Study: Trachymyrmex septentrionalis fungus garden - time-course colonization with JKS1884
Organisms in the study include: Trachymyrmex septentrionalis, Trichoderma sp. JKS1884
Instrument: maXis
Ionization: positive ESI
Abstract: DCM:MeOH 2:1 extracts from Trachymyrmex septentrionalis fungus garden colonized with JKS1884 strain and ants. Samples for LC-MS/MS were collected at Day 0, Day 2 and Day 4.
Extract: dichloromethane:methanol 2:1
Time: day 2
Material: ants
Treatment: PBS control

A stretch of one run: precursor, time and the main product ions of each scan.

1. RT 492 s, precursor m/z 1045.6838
m/z 335.2202; 11 / 389.2290; 8 / 571.3623; 11 / 573.3480; 9 / 588.3589; 10 / 589.3354; 10 / 603.3467; 11 / 645.3575; 11 / 715.4288; 8 / 715.4697; 11 / 739.4741; 9 / 741.4517; 10 / 742.4551; 9 / 755.4647; 13 / 797.4794; 14 / 867.5634; 11 / 885.5691; 22 / 886.5722; 9 / 957.5991; 37 / 958.5963; 24 / 959.5951; 11 / 1045.6793; 100

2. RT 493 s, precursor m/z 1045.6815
m/z 461.2530; 16 / 475.2666; 14 / 536.6176; 20 / 537.3088; 19 / 557.3359; 17 / 573.3485; 16 / 587.3578; 37 / 627.4067; 15 / 659.4044; 16 / 715.4363; 17 / 716.4666; 16 / 742.4521; 17 / 755.4607; 24 / 797.4693; 14 / 867.5577; 15 / 868.5431; 15 / 885.5671; 27 / 901.5677; 16 / 957.5862; 48 / 958.6088; 22 / 1043.6849; 24 / 1045.6793; 100

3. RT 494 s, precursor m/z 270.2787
m/z 95.0854; 5 / 111.1220; 6 / 144.0787; 6 / 147.0530; 5 / 148.0882; 15 / 187.1007; 6 / 192.1381; 5 / 200.1176; 6 / 230.1342; 9 / 252.2700; 19 / 253.2780; 15 / 270.2769; 100

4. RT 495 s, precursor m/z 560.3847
m/z 125.0737; 6 / 151.1086; 5 / 161.0628; 5 / 205.1369; 5 / 208.2193; 6 / 219.1766; 9 / 269.8678; 5 / 273.0540; 5 / 291.0773; 19 / 347.1373; 43 / 348.1469; 11 / 385.1980; 5 / 403.1400; 8 / 403.2009; 100 / 404.2059; 29 / 405.2131; 6 / 459.2676; 47 / 460.2551; 6 / 461.2652; 6 / 515.3311; 19 / 516.3273; 17 / 557.4067; 6

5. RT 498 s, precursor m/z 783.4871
m/z 173.1171; 4 / 181.0493; 15 / 184.0740; 100 / 195.0980; 5 / 240.0567; 8 / 253.0705; 11 / 265.1421; 14 / 293.1349; 9 / 309.1305; 11 / 353.1573; 6 / 365.1543; 9 / 377.2296; 8 / 393.2225; 7 / 409.2126; 5 / 421.2151; 10 / 435.2436; 8 / 465.2438; 12 / 466.2594; 5 / 495.2556; 7 / 549.3447; 5 / 579.3488; 7 / 625.3618; 6

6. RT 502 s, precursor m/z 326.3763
m/z 107.0874; 6 / 116.1077; 6 / 123.1244; 5 / 145.1031; 8 / 149.1130; 5 / 163.1190; 5 / 211.1528; 5 / 256.2658; 4 / 310.3138; 7 / 324.3301; 8 / 324.3579; 9 / 326.3763; 100

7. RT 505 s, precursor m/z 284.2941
m/z 97.1042; 1 / 98.0991; 4 / 99.0672; 1 / 109.1059; 1 / 111.1150; 1 / 112.1151; 1 / 115.0732; 1 / 140.1440; 1 / 149.1305; 1 / 158.1067; 1 / 172.1745; 1 / 182.1950; 1 / 210.2194; 1 / 224.2333; 1 / 238.2505; 1 / 240.2623; 1 / 266.2830; 18 / 267.2888; 3 / 269.2467; 1 / 282.2757; 1 / 284.2938; 100

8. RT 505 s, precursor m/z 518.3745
m/z 249.0665; 7 / 305.1294; 33 / 306.1338; 7 / 361.1909; 100 / 362.1946; 22 / 363.1974; 3 / 417.2546; 42 / 418.2568; 10 / 473.3152; 8 / 474.3229; 3

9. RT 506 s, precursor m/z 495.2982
m/z 156.1056; 2 / 159.0857; 2 / 184.0771; 2 / 187.1871; 1 / 242.2799; 2 / 252.1006; 2 / 257.1522; 1 / 267.2682; 1 / 270.3141; 2 / 284.3331; 1 / 289.2162; 1 / 296.3300; 2 / 300.3279; 3 / 301.3315; 2 / 347.1580; 2 / 355.3393; 1 / 369.3757; 2 / 381.0252; 1 / 492.3614; 1 / 492.5400; 1 / 495.2989; 100

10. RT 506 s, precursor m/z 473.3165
m/z 147.1186; 3 / 173.0412; 3 / 249.0664; 34 / 250.0719; 7 / 305.1296; 72 / 306.1311; 15 / 307.1235; 2 / 361.1351; 3 / 361.1903; 100 / 362.1913; 13 / 417.2518; 12 / 418.2588; 2 / 470.3954; 2 / 471.3883; 2

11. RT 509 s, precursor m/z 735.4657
m/z 109.1050; 20 / 181.0487; 64 / 195.0966; 21 / 240.0615; 67 / 253.0678; 23 / 265.1433; 51 / 293.1337; 36 / 309.1282; 32 / 324.1569; 19 / 365.1577; 36 / 377.2333; 41 / 405.2245; 100 / 406.2273; 29 / 421.2223; 58 / 422.2208; 23 / 449.2495; 25 / 505.3185; 31 / 533.3067; 22 / 577.3318; 95 / 578.3315; 28 / 593.3305; 41 / 733.5396; 24

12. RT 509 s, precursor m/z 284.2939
m/z 95.0873; 1 / 96.0858; 1 / 97.1028; 2 / 98.0998; 4 / 112.1141; 1 / 140.1441; 2 / 196.2045; 1 / 210.2210; 1 / 224.2361; 1 / 238.2502; 1 / 252.2679; 1 / 266.2829; 17 / 267.2880; 3 / 284.2933; 100

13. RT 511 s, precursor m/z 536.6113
m/z 265.0628; 3 / 282.2783; 2 / 284.3286; 4 / 285.3308; 1 / 299.3000; 1 / 321.1252; 7 / 322.1293; 2 / 377.1876; 14 / 378.1913; 4 / 379.1894; 1 / 433.2505; 5 / 434.2555; 1 / 489.3173; 1 / 490.3047; 1 / 534.5979; 1 / 536.6117; 100

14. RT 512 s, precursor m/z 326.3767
m/z 97.1043; 9 / 102.0934; 7 / 105.0649; 6 / 116.1105; 12 / 119.0881; 5 / 128.1109; 7 / 130.1230; 6 / 133.9363; 4 / 147.0797; 5 / 149.1337; 4 / 174.1383; 5 / 184.0810; 5 / 200.1201; 4 / 203.1564; 5 / 229.2687; 5 / 269.0995; 4 / 280.1262; 4 / 284.2992; 25 / 301.1015; 5 / 308.2654; 6 / 324.3246; 9 / 326.3753; 100

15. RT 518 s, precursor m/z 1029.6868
m/z 335.2168; 36 / 445.2492; 22 / 587.3530; 29 / 597.3721; 21 / 613.3682; 25 / 627.3882; 22 / 629.3715; 41 / 641.3675; 21 / 643.3806; 27 / 669.3996; 23 / 683.4531; 21 / 713.4647; 22 / 755.4825; 23 / 757.4802; 23 / 781.4904; 45 / 782.5039; 24 / 851.5790; 28 / 853.5192; 37 / 941.6034; 100 / 942.6016; 74 / 943.6191; 25 / 1029.6897; 74

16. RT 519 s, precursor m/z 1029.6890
m/z 335.2191; 35 / 433.2555; 25 / 445.2528; 25 / 587.3596; 29 / 589.3329; 25 / 611.3838; 23 / 629.3644; 31 / 630.3639; 24 / 631.3785; 23 / 643.3747; 41 / 655.3889; 28 / 683.4506; 31 / 685.4533; 23 / 699.4568; 30 / 741.4574; 23 / 757.4915; 32 / 813.4801; 28 / 902.5695; 23 / 941.5986; 71 / 942.6022; 39 / 943.6060; 25 / 1029.6877; 100

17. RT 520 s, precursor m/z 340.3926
m/z 95.0874; 1 / 96.0547; 1 / 107.0866; 1 / 114.0922; 1 / 116.1513; 1 / 122.0924; 1 / 125.0034; 1 / 125.0956; 1 / 142.1260; 1 / 185.1331; 1 / 208.2121; 1 / 233.0916; 1 / 268.2625; 1 / 280.2986; 1 / 284.2804; 1 / 296.2935; 1 / 296.3400; 1 / 298.3078; 1 / 320.3297; 1 / 321.2911; 1 / 338.3397; 21 / 340.3925; 100

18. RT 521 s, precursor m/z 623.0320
m/z 269.9357; 6 / 289.9414; 7 / 290.9241; 4 / 291.9384; 4 / 329.9580; 4 / 331.9519; 11 / 333.9496; 5 / 351.9577; 7 / 353.9562; 6 / 393.9698; 24 / 413.9766; 15 / 415.9703; 14 / 455.9873; 20 / 457.9844; 6 / 475.9923; 24 / 477.9881; 40 / 478.9897; 5 / 540.0054; 100 / 541.0063; 11 / 558.0153; 33 / 559.0192; 4 / 623.0304; 99

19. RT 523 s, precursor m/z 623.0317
m/z 269.9375; 5 / 287.9473; 5 / 289.9423; 7 / 290.9276; 5 / 331.9525; 11 / 333.9484; 5 / 351.9578; 9 / 352.9461; 5 / 353.9548; 5 / 393.9701; 24 / 395.9662; 5 / 413.9762; 12 / 415.9711; 13 / 455.9868; 20 / 457.9833; 6 / 475.9915; 21 / 477.9889; 40 / 478.9857; 5 / 540.0053; 100 / 541.0070; 12 / 558.0163; 33 / 623.0314; 81

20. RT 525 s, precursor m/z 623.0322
m/z 269.9392; 4 / 287.9473; 4 / 289.9441; 6 / 291.9397; 4 / 331.9536; 12 / 333.9480; 4 / 351.9604; 8 / 353.9524; 4 / 393.9704; 19 / 395.9659; 5 / 413.9750; 14 / 415.9710; 11 / 455.9874; 16 / 457.9823; 6 / 475.9938; 24 / 477.9883; 38 / 478.9908; 4 / 540.0058; 94 / 541.0084; 12 / 558.0170; 32 / 559.0190; 5 / 623.0318; 100

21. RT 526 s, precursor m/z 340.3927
m/z 116.1106; 1 / 338.3397; 11 / 340.3916; 100

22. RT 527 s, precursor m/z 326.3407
m/z 107.0923; 2 / 116.1113; 3 / 147.1195; 2 / 158.1547; 3 / 172.0793; 2 / 185.1209; 2 / 204.0837; 2 / 256.2640; 4 / 280.2686; 5 / 284.3287; 4 / 286.1673; 2 / 295.1411; 2 / 324.3242; 5 / 326.3404; 100

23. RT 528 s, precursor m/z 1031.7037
m/z 237.1047; 19 / 281.1343; 26 / 389.2373; 22 / 461.2556; 21 / 517.3159; 22 / 531.3156; 22 / 599.3484; 20 / 601.3690; 23 / 629.3735; 27 / 630.3647; 25 / 643.3765; 23 / 685.4594; 26 / 783.5114; 25 / 813.4697; 40 / 851.5933; 19 / 853.5665; 19 / 867.5812; 22 / 871.5903; 25 / 925.5964; 24 / 943.6088; 98 / 944.6172; 52 / 1031.6989; 100

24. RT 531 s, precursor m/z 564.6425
m/z 251.0461; 5 / 252.0507; 2 / 256.2901; 1 / 282.2794; 5 / 283.2747; 1 / 284.3297; 1 / 300.2820; 1 / 307.1080; 10 / 308.1138; 3 / 310.3092; 5 / 312.3365; 1 / 312.3649; 2 / 327.3403; 1 / 363.1707; 18 / 364.1743; 6 / 365.1668; 1 / 419.2404; 5 / 420.2367; 2 / 475.2925; 1 / 476.3055; 1 / 562.6220; 1 / 564.6425; 100

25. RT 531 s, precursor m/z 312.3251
m/z 121.0109; 6 / 137.1084; 7 / 137.1366; 5 / 156.0909; 4 / 169.1046; 7 / 202.0894; 4 / 205.1235; 6 / 233.2209; 4 / 294.3127; 8 / 310.3116; 15 / 312.3251; 100

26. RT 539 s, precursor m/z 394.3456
m/z 109.1004; 2 / 111.1086; 2 / 131.0023; 3 / 133.0958; 3 / 134.0983; 17 / 139.0907; 2 / 168.1731; 2 / 184.0738; 2 / 213.1716; 2 / 270.3142; 4 / 284.3282; 2 / 285.3289; 3 / 304.1636; 2 / 354.3771; 3 / 369.3497; 2 / 392.3588; 2 / 392.3874; 3 / 392.4352; 3 / 394.3450; 100

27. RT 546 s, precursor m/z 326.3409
m/z 126.0966; 4 / 126.1309; 5 / 149.1378; 5 / 179.1476; 5 / 282.3182; 7 / 283.3137; 5 / 309.3428; 4 / 324.1059; 5 / 324.3159; 6 / 326.3408; 100

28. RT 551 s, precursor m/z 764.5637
m/z 121.1041; 3 / 123.1206; 3 / 143.0896; 3 / 149.0678; 3 / 184.0713; 15 / 187.1514; 3 / 213.1626; 3 / 297.2524; 3 / 337.2721; 8 / 368.2942; 3 / 454.2849; 3 / 456.2938; 4 / 467.3772; 3 / 505.3904; 5 / 507.2986; 3 / 576.5029; 3 / 589.4998; 4 / 623.5019; 6 / 706.6447; 17 / 707.6210; 7 / 708.6659; 5 / 764.5659; 100

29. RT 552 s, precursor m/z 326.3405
m/z 95.0876; 13 / 109.1098; 6 / 119.0687; 6 / 119.0882; 8 / 144.1427; 5 / 172.1696; 5 / 188.1110; 5 / 189.0767; 6 / 193.1276; 7 / 201.1323; 6 / 280.2668; 5 / 308.3251; 17 / 309.3367; 6 / 326.3408; 100

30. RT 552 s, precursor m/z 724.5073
m/z 135.0806; 4 / 206.1895; 100 / 207.1874; 5 / 234.2199; 27 / 235.2249; 6 / 455.1992; 5 / 495.2643; 10 / 511.2576; 19 / 529.2684; 5 / 530.2792; 5 / 544.5074; 17 / 549.3162; 6 / 551.3206; 9 / 567.3282; 23 / 568.3160; 6 / 605.3822; 14 / 623.3884; 17 / 624.3844; 6 / 661.4401; 16 / 662.4536; 8 / 679.4478; 13 / 685.4302; 6

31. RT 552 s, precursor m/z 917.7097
m/z 135.1174; 7 / 175.1479; 8 / 260.2148; 8 / 319.2249; 7 / 449.2958; 7 / 493.3958; 7 / 515.3739; 11 / 573.4907; 14 / 645.4984; 9 / 755.5396; 11 / 755.6254; 17 / 756.6136; 11 / 757.5930; 100 / 758.5995; 34 / 759.6209; 9 / 771.6187; 36 / 772.6264; 12 / 773.6460; 8 / 830.6382; 7 / 883.7020; 14 / 884.7163; 10 / 917.6989; 41

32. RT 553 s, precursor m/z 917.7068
m/z 253.0688; 10 / 259.1711; 13 / 333.2030; 14 / 377.2656; 12 / 552.5109; 13 / 573.4876; 11 / 574.3701; 10 / 574.5029; 12 / 645.4857; 13 / 745.5999; 12 / 755.5421; 9 / 755.6176; 19 / 756.6361; 12 / 757.5909; 100 / 758.5955; 34 / 759.6080; 11 / 771.6134; 35 / 772.6273; 20 / 773.6260; 14 / 883.6855; 21 / 884.6884; 13 / 917.7086; 74

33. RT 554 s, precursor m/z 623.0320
m/z 287.9464; 4 / 289.9433; 7 / 291.9380; 4 / 311.9473; 4 / 329.9563; 5 / 331.9538; 13 / 333.9518; 4 / 351.9592; 9 / 373.9648; 4 / 393.9702; 26 / 395.9617; 4 / 413.9772; 14 / 415.9711; 15 / 455.9879; 23 / 457.9858; 6 / 475.9936; 23 / 477.9883; 35 / 478.9876; 4 / 540.0057; 100 / 541.0090; 10 / 558.0184; 31 / 623.0321; 85

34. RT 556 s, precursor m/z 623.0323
m/z 267.9412; 4 / 269.9343; 4 / 287.9481; 4 / 289.9410; 8 / 290.9261; 5 / 331.9529; 12 / 351.9584; 8 / 353.9554; 6 / 373.9663; 5 / 393.9693; 25 / 395.9668; 5 / 413.9753; 16 / 415.9701; 18 / 455.9856; 19 / 457.9847; 7 / 475.9929; 25 / 477.9874; 39 / 478.9857; 5 / 540.0040; 100 / 541.0068; 12 / 558.0148; 32 / 623.0306; 87

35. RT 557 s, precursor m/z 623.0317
m/z 125.9945; 4 / 269.9374; 5 / 287.9497; 6 / 289.9406; 8 / 291.9385; 4 / 329.9591; 4 / 331.9519; 12 / 351.9578; 6 / 353.9552; 4 / 373.9654; 5 / 393.9700; 19 / 413.9735; 12 / 415.9709; 13 / 455.9876; 20 / 457.9792; 5 / 475.9917; 22 / 477.9875; 40 / 478.9863; 4 / 540.0057; 100 / 541.0076; 15 / 558.0145; 32 / 623.0313; 92

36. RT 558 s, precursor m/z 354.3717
m/z 143.0898; 1 / 172.1685; 1 / 186.1863; 1 / 200.2040; 1 / 214.2206; 1 / 256.2613; 1 / 257.2729; 1 / 312.3575; 1 / 352.2025; 1 / 352.3676; 1 / 354.3718; 100

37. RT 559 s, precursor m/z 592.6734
m/z 113.0966; 1 / 124.0474; 1 / 200.1131; 1 / 202.1012; 1 / 247.2047; 1 / 279.2791; 1 / 284.3438; 1 / 285.3489; 1 / 301.3231; 1 / 309.2135; 1 / 309.3269; 4 / 310.3094; 16 / 310.7268; 1 / 311.3125; 4 / 327.3340; 4 / 328.3452; 2 / 340.3447; 1 / 340.3867; 1 / 356.3856; 5 / 471.4286; 1 / 590.6557; 6 / 592.6736; 100

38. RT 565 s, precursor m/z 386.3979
m/z 168.1758; 2 / 170.1906; 2 / 282.3147; 55 / 283.3198; 16 / 284.3302; 100 / 285.3339; 15 / 300.3238; 84 / 301.3314; 12 / 338.3729; 7 / 339.3702; 3 / 368.3881; 14 / 369.3923; 6 / 370.3877; 3 / 384.4221; 3

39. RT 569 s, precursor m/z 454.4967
m/z 95.0337; 5 / 101.0771; 4 / 109.1054; 4 / 123.1231; 4 / 149.1360; 4 / 200.2409; 3 / 281.1101; 4 / 282.3102; 16 / 284.3168; 7 / 300.3258; 100 / 301.3256; 35 / 310.3659; 4 / 338.3792; 3 / 340.3609; 4 / 416.4196; 4 / 451.5202; 3 / 452.5162; 43

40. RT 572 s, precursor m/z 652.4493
m/z 263.1232; 2 / 383.1357; 15 / 384.1502; 5 / 439.2059; 45 / 440.2029; 13 / 460.2917; 5 / 495.0522; 3 / 495.2648; 100 / 496.2657; 29 / 497.2660; 4 / 551.3260; 61 / 552.3316; 28 / 553.3352; 8 / 607.3394; 3 / 607.3907; 29 / 608.3920; 10 / 609.3942; 3

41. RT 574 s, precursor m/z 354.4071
m/z 112.1090; 1 / 145.0623; 1 / 153.1070; 1 / 175.1078; 1 / 253.2281; 1 / 337.3718; 2 / 352.3579; 2 / 354.4081; 100

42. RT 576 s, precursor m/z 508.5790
m/z 155.1803; 1 / 226.2152; 1 / 253.2549; 1 / 254.2505; 5 / 255.2516; 2 / 256.2621; 5 / 256.3004; 2 / 257.2682; 1 / 271.2715; 1 / 281.2997; 1 / 282.2792; 4 / 284.2936; 2 / 284.3337; 3 / 285.3329; 1 / 287.1727; 1 / 300.3191; 1 / 338.3737; 1 / 356.3871; 14 / 357.3853; 2 / 463.4005; 1 / 506.5630; 3 / 508.5786; 100

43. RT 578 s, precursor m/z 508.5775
m/z 226.2117; 3 / 253.2630; 2 / 254.2467; 16 / 255.2498; 3 / 256.2605; 6 / 256.2961; 3 / 257.2677; 2 / 271.2722; 2 / 281.2900; 2 / 282.2789; 15 / 283.2848; 3 / 284.2959; 3 / 284.3301; 3 / 285.3358; 2 / 299.3008; 2 / 310.3215; 1 / 311.3119; 2 / 338.3790; 2 / 356.3876; 14 / 357.3921; 4 / 506.5675; 1 / 508.5777; 100

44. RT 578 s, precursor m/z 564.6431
m/z 107.0494; 1 / 109.1057; 2 / 157.0607; 1 / 254.2833; 1 / 267.2619; 1 / 281.2489; 1 / 281.2881; 2 / 282.2753; 5 / 283.2857; 2 / 284.3273; 2 / 299.3004; 2 / 300.3619; 1 / 309.3286; 1 / 310.3094; 4 / 312.3585; 2 / 327.3394; 1 / 328.3676; 1 / 548.5828; 1 / 562.3936; 1 / 562.5422; 1 / 562.6223; 1 / 564.6414; 100

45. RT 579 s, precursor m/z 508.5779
m/z 200.2089; 1 / 225.2307; 1 / 226.2154; 4 / 254.2461; 10 / 256.2637; 7 / 256.2975; 5 / 257.2659; 1 / 271.3263; 1 / 281.2974; 1 / 282.2742; 8 / 284.2950; 3 / 284.3285; 4 / 285.2935; 1 / 310.3047; 3 / 338.3792; 2 / 339.3798; 2 / 354.3680; 1 / 356.3195; 1 / 356.3876; 15 / 357.3937; 3 / 506.5682; 3 / 508.5788; 100

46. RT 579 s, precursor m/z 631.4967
m/z 324.2068; 3 / 362.1832; 4 / 418.2495; 24 / 419.2528; 7 / 474.3122; 100 / 475.3156; 34 / 476.3163; 4 / 530.3762; 65 / 531.3782; 27 / 532.3826; 4 / 586.4377; 43 / 587.4388; 15 / 588.4434; 3

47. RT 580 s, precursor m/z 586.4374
m/z 282.1610; 3 / 306.1218; 6 / 324.2094; 4 / 342.2204; 4 / 362.1865; 15 / 363.1882; 3 / 418.2493; 46 / 419.2546; 14 / 474.3119; 100 / 475.3131; 31 / 476.3181; 6 / 530.3749; 35 / 531.3751; 16 / 532.3751; 2 / 586.4344; 6

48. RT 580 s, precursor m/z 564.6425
m/z 107.0569; 1 / 109.1094; 1 / 124.0914; 1 / 131.0939; 1 / 138.1299; 1 / 202.1007; 1 / 216.1035; 1 / 280.2631; 1 / 282.2770; 6 / 284.3239; 2 / 299.3014; 1 / 310.3065; 5 / 312.3574; 2 / 327.3354; 2 / 370.3702; 1 / 433.2642; 1 / 562.5864; 1 / 562.6271; 2 / 564.6418; 100

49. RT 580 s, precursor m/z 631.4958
m/z 342.2197; 2 / 362.1877; 6 / 418.2495; 24 / 419.2573; 6 / 474.3120; 100 / 475.3145; 29 / 476.3168; 4 / 530.3749; 62 / 531.3790; 23 / 532.3799; 3 / 586.4377; 28 / 587.4399; 11 / 588.4449; 3

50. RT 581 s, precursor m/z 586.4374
m/z 226.0972; 3 / 306.1201; 6 / 324.2130; 4 / 362.1856; 13 / 363.1920; 5 / 418.2487; 60 / 419.2559; 8 / 474.3126; 100 / 475.3133; 30 / 476.3192; 8 / 530.3735; 34 / 531.3866; 8 / 532.3880; 3 / 586.4357; 7

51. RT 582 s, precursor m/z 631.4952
m/z 123.0449; 6 / 281.2701; 4 / 324.1985; 4 / 333.2078; 4 / 373.0959; 5 / 383.3108; 5 / 418.1063; 4 / 418.2455; 35 / 474.3103; 100 / 475.3254; 19 / 476.3273; 5 / 530.2922; 4 / 530.3771; 49 / 531.3834; 21 / 532.3817; 6 / 572.5352; 4 / 586.3890; 5 / 586.4341; 18 / 587.4383; 9 / 629.3744; 5 / 629.5575; 8

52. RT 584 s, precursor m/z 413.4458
m/z 142.1245; 4 / 170.1952; 4 / 183.0622; 5 / 198.2166; 4 / 216.2326; 4 / 240.2648; 4 / 295.3021; 4 / 296.2894; 5 / 326.3405; 6 / 353.1864; 4 / 354.4064; 4 / 368.3862; 24 / 369.3860; 7 / 394.4387; 100 / 395.4401; 24 / 413.4446; 15

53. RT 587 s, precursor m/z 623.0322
m/z 204.9721; 8 / 269.9380; 6 / 289.9435; 10 / 290.9261; 8 / 291.9382; 7 / 300.3257; 11 / 329.9617; 7 / 331.9528; 18 / 351.9601; 6 / 353.9514; 8 / 393.9674; 24 / 413.9752; 22 / 415.9700; 13 / 455.9873; 22 / 457.9786; 7 / 475.9922; 23 / 477.9897; 41 / 540.0049; 100 / 541.0095; 17 / 558.0156; 34 / 559.0150; 7 / 623.0307; 99

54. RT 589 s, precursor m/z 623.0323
m/z 269.9371; 9 / 287.9467; 9 / 289.9440; 10 / 300.3256; 6 / 311.9469; 5 / 329.9586; 5 / 331.9512; 15 / 333.9509; 5 / 351.9626; 9 / 393.9698; 26 / 413.9753; 15 / 415.9710; 16 / 455.9860; 27 / 457.9883; 5 / 475.9925; 31 / 477.9886; 38 / 478.9784; 5 / 540.0057; 100 / 541.0080; 11 / 558.0164; 36 / 620.7048; 7 / 623.0330; 82

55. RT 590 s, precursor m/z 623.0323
m/z 269.9355; 6 / 289.9414; 12 / 300.3241; 9 / 329.9562; 6 / 331.9545; 12 / 349.9649; 7 / 351.9584; 10 / 352.9408; 7 / 353.9526; 8 / 393.9677; 27 / 395.9665; 6 / 413.9757; 15 / 415.9728; 19 / 455.9885; 23 / 457.9815; 7 / 475.9894; 27 / 477.9865; 45 / 540.0056; 100 / 541.0063; 10 / 558.0182; 34 / 620.7059; 8 / 623.0321; 100

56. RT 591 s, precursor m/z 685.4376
m/z 95.0888; 6 / 102.1292; 5 / 126.1404; 4 / 147.0643; 6 / 150.1114; 6 / 261.2288; 4 / 262.2630; 5 / 265.2614; 5 / 282.2756; 7 / 300.2849; 9 / 301.3020; 4 / 361.2434; 7 / 383.2128; 4 / 432.3670; 5 / 497.2847; 6 / 533.4057; 4 / 629.3854; 23 / 630.3835; 4 / 666.6551; 7 / 667.6496; 10 / 683.5668; 7 / 685.4373; 100

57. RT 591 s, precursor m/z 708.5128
m/z 183.0493; 6 / 189.1331; 6 / 223.0941; 6 / 251.1755; 7 / 269.1862; 6 / 290.9789; 6 / 383.1495; 8 / 384.1553; 7 / 394.3398; 6 / 423.2080; 6 / 439.2039; 33 / 440.1977; 14 / 495.2620; 68 / 496.2516; 17 / 543.5302; 11 / 551.3268; 100 / 552.3224; 30 / 607.3925; 34 / 608.3899; 19 / 609.4017; 6 / 663.4564; 14 / 664.4641; 8

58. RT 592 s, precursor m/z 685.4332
m/z 133.0888; 5 / 163.0291; 4 / 187.1036; 4 / 282.2780; 5 / 283.2401; 5 / 309.2650; 4 / 340.3893; 4 / 361.1950; 4 / 366.3150; 6 / 384.3880; 5 / 395.1126; 4 / 423.2063; 4 / 452.4189; 6 / 455.0105; 5 / 497.2955; 4 / 629.3679; 11 / 630.3645; 5 / 666.6450; 4 / 667.6193; 4 / 683.4369; 4 / 683.5439; 4 / 685.4325; 100

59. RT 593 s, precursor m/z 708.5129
m/z 147.1167; 8 / 177.0940; 7 / 191.0899; 7 / 255.1571; 5 / 368.3332; 7 / 383.1521; 7 / 384.1474; 8 / 439.2059; 40 / 440.2112; 11 / 495.0707; 6 / 495.2669; 86 / 496.2766; 30 / 497.2634; 11 / 551.3292; 100 / 552.3378; 33 / 607.3936; 48 / 608.3962; 26 / 609.3958; 6 / 663.4573; 21 / 706.5157; 5

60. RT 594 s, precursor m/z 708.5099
m/z 155.1787; 5 / 203.1475; 7 / 228.1083; 5 / 281.2464; 6 / 310.3130; 7 / 356.0764; 5 / 383.1439; 13 / 439.2016; 48 / 440.2010; 20 / 475.3076; 6 / 495.2614; 97 / 496.2740; 28 / 497.2588; 7 / 551.3275; 100 / 552.3306; 34 / 553.3364; 7 / 607.3889; 46 / 608.3911; 28 / 663.4539; 18 / 664.4507; 9 / 706.6086; 5 / 706.6403; 6

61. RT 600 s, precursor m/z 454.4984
m/z 107.0892; 2 / 128.1443; 3 / 147.0056; 3 / 181.0829; 2 / 190.1360; 3 / 196.0792; 3 / 198.0838; 3 / 200.1970; 2 / 213.0649; 4 / 225.2387; 2 / 258.0969; 3 / 265.1000; 2 / 282.3183; 4 / 287.7878; 2 / 300.3255; 100 / 301.3286; 14 / 303.2630; 3 / 405.3707; 2 / 407.2230; 2 / 452.5192; 52

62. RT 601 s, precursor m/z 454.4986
m/z 111.0802; 4 / 140.1375; 4 / 169.1772; 3 / 217.8111; 3 / 233.2237; 3 / 282.3172; 5 / 284.3386; 3 / 285.3289; 6 / 300.3240; 100 / 301.3311; 14 / 302.3284; 3 / 310.3309; 3 / 317.2480; 3 / 338.3685; 3 / 384.3769; 3 / 435.4272; 4 / 452.2720; 3 / 452.5185; 49

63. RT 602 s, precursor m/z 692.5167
m/z 121.0061; 3 / 353.1763; 3 / 385.2239; 3 / 436.3191; 3 / 479.2702; 8 / 481.2501; 7 / 482.2629; 3 / 520.4456; 3 / 535.2592; 3 / 535.3317; 100 / 536.3370; 35 / 537.3160; 14 / 538.3134; 3 / 591.3972; 75 / 592.3977; 34 / 593.3906; 7 / 646.3289; 3 / 647.4605; 26 / 648.4554; 10 / 649.4475; 10 / 675.6163; 3 / 690.5523; 3
